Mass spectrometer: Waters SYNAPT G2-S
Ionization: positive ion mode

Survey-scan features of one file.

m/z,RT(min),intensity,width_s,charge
230.890,6.05,2.2e2,9,-
214.139,6.05,2.0e2,13,-
236.936,6.05,1.8e2,5,-
115.955,6.05,1.3e2,6,-
284.238,6.06,3.1e2,10,-
130.153,6.06,1.9e2,8,-
140.062,6.06,1.5e2,14,-
96.965,6.06,1.1e2,7,-
156.039,6.10,4.0e2,7,-
95.967,6.10,2.0e2,10,-
171.095,6.10,1.4e2,9,-
92.959,6.10,1.0e2,5,-
142.960,6.11,2.9e2,7,-
201.883,6.11,2.0e2,12,-
181.982,6.11,1.2e2,13,-
161.006,6.12,3.5e2,3,-
181.930,6.12,3.1e2,9,-
309.937,6.12,1.2e2,10,-
177.946,6.12,1.1e2,9,-
101.933,6.12,1.1e2,8,-
301.075,6.14,4.4e2,17,-
195.911,6.14,3.9e2,11,-
284.297,6.14,2.6e2,6,-
116.969,6.14,2.5e2,9,-
163.034,6.14,2.0e2,9,-
192.935,6.14,1.6e2,10,-
130.002,6.14,1.6e2,15,-
122.054,6.14,1.5e2,8,-
100.950,6.15,3.5e2,8,-
145.030,6.16,2.0e2,5,-
136.926,6.16,1.7e2,6,-
157.999,6.16,1.7e2,7,-
218.925,6.16,1.6e2,9,-
309.189,6.16,1.4e2,7,-
90.969,6.16,8.7e1,6,-
114.966,6.17,2.2e2,7,-
144.976,6.17,1.6e2,5,-
195.997,6.17,1.4e2,6,-
247.890,6.17,1.2e2,4,-
133.080,6.17,1.1e2,5,-
191.936,6.17,3.9e2,9,-
144.075,6.17,2.0e2,3,-
204.112,6.17,1.5e2,6,-
94.959,6.17,1.2e2,3,-
372.264,6.18,4.3e2,3,-
365.163,6.18,3.4e2,4,-
312.331,6.18,2.6e2,4,-
229.140,6.18,2.4e2,5,-
170.091,6.18,1.8e2,6,-
138.960,6.18,1.1e2,4,-
103.949,6.19,2.3e2,4,-
401.248,6.19,1.7e2,5,-
279.863,6.19,1.5e2,19,-
130.960,6.20,3.9e2,22,-
170.972,6.20,2.7e2,3,-
140.961,6.20,2.0e2,10,-
111.085,6.20,1.2e2,5,-
158.957,6.20,1.2e2,5,-
245.891,6.20,1.1e2,4,-
384.271,6.21,2.2e2,4,-
429.249,6.21,1.8e2,5,-
222.123,6.21,1.6e2,8,-
101.943,6.21,1.5e2,9,-
230.887,6.22,3.8e2,13,-
201.106,6.22,2.1e2,14,-
98.979,6.22,1.2e2,12,-
125.980,6.23,3.9e2,7,-
184.988,6.24,1.9e2,5,-
139.070,6.24,1.2e2,8,-
245.097,6.24,9.1e1,5,-
94.959,6.25,2.7e2,4,-
187.121,6.25,2.3e2,7,-
130.153,6.25,2.3e2,9,-
143.954,6.25,8.2e1,5,-
262.857,6.25,9.1e1,6,-
199.177,6.27,3.0e2,6,-
257.100,6.27,2.2e2,8,-
114.085,6.27,2.1e2,14,-
317.051,6.27,1.9e2,10,-
118.060,6.27,1.1e2,5,-
383.264,6.28,2.3e2,8,-
126.981,6.28,1.9e2,8,-
150.123,6.28,1.3e2,14,-
281.100,6.31,1.5e2,17,-
413.273,6.32,3.0e2,11,-
214.141,6.32,9.1e1,5,-
161.089,6.33,1.2e2,8,-
109.962,6.33,1.2e2,15,-
241.880,6.33,1.1e2,7,-
92.959,6.33,1.1e2,11,-
199.146,6.34,2.0e2,14,-
118.080,6.34,1.9e2,5,-
259.114,6.34,1.7e2,18,-
139.955,6.34,1.6e2,8,-
154.977,6.34,1.5e2,13,-
156.958,6.34,1.1e2,6,-
114.999,6.34,1.1e2,16,-
123.074,6.34,8.4e1,6,-
301.079,6.36,3.4e2,5,-
99.962,6.36,2.4e2,8,-
136.925,6.36,2.2e2,5,-
179.984,6.36,2.2e2,9,-
124.080,6.36,2.2e2,15,-
179.061,6.36,1.9e2,13,-
192.139,6.36,1.5e2,4,-
182.129,6.36,1.4e2,13,-
142.098,6.37,1.2e2,5,-
229.081,6.37,9.2e1,4,-
192.944,6.38,2.6e2,14,-
114.959,6.38,1.6e2,4,-
105.027,6.38,1.4e2,6,-
179.057,6.39,1.7e2,4,-
98.965,6.39,1.4e2,3,-
192.936,6.39,1.4e2,5,-
190.929,6.40,4.4e2,22,-
214.138,6.40,2.4e2,19,-
143.951,6.40,1.4e2,16,-
313.330,6.40,8.5e1,7,-
284.236,6.41,2.0e2,28,-
218.924,6.41,1.4e2,3,-
134.936,6.41,8.1e1,15,-
161.091,6.42,1.6e2,5,-
261.129,6.44,2.5e2,11,-
163.034,6.44,1.8e2,9,-
138.984,6.44,1.6e2,34,-
166.954,6.45,2.0e2,31,-
135.074,6.45,1.7e2,14,-
409.187,6.47,4.2e2,5,-
170.091,6.47,2.4e2,10,-
192.937,6.47,1.7e2,7,-
163.107,6.47,1.3e2,13,-
344.840,6.47,8.2e1,10,-
257.097,6.48,4.5e2,7,-
161.007,6.48,3.7e2,10,-
209.924,6.48,3.3e2,6,-
171.094,6.48,3.2e2,25,-
307.861,6.48,2.0e2,9,-
192.947,6.48,1.9e2,11,-
167.913,6.48,1.2e2,8,-
258.883,6.48,1.2e2,12,-
219.052,6.52,4.6e2,21,-
413.277,6.52,1.4e2,13,-
219.894,6.52,1.3e2,11,-
407.194,6.52,1.1e2,12,-
413.270,6.54,2.8e2,15,-
114.964,6.54,2.1e2,16,-
126.981,6.54,1.8e2,7,-
156.076,6.54,1.3e2,16,-
239.143,6.54,8.2e1,9,-
140.062,6.56,3.1e2,8,-
149.018,6.56,2.9e2,10,-
174.181,6.56,2.6e2,17,-
181.104,6.56,2.6e2,14,-
137.959,6.56,2.5e2,14,-
204.114,6.56,2.4e2,12,-
110.002,6.56,1.7e2,25,-
181.926,6.56,1.6e2,10,-
140.955,6.56,1.3e2,12,-
138.958,6.56,1.3e2,10,-
170.973,6.58,2.5e2,16,-
94.959,6.58,2.2e2,14,-
429.247,6.58,2.0e2,5,-
174.122,6.58,1.2e2,9,-
301.076,6.60,4.2e2,3,-
100.950,6.60,3.4e2,7,-
284.296,6.60,2.8e2,14,-
136.925,6.60,2.1e2,19,-
86.011,6.60,1.4e2,7,-
117.928,6.60,1.3e2,9,-
233.068,6.61,2.0e2,7,-
177.123,6.61,2.0e2,12,-
131.923,6.61,1.8e2,17,-
279.865,6.61,1.3e2,15,-
135.985,6.63,1.7e2,10,-
317.050,6.63,1.4e2,10,-
268.910,6.65,3.2e2,22,-
161.091,6.65,2.8e2,48,-
138.967,6.65,1.6e2,17,-
213.118,6.65,8.7e1,5,-
179.059,6.66,2.3e2,19,-
192.141,6.68,3.8e2,8,-
199.147,6.68,3.2e2,14,-
184.880,6.68,2.4e2,6,-
230.889,6.68,2.0e2,11,-
97.954,6.68,2.0e2,29,-
293.109,6.68,1.6e2,16,-
149.090,6.68,9.9e1,10,-
301.075,6.69,3.4e2,5,-
99.963,6.69,1.3e2,14,-
209.925,6.74,2.7e2,16,-
236.936,6.74,2.2e2,12,-
231.091,6.74,1.9e2,9,-
124.950,6.74,1.8e2,48,-
453.222,6.76,3.0e2,9,-
123.074,6.76,1.1e2,7,-
382.280,6.76,9.3e1,17,-
89.933,6.77,3.9e2,10,-
144.076,6.77,2.5e2,9,-
111.962,6.77,2.1e2,9,-
193.926,6.77,1.3e2,8,-
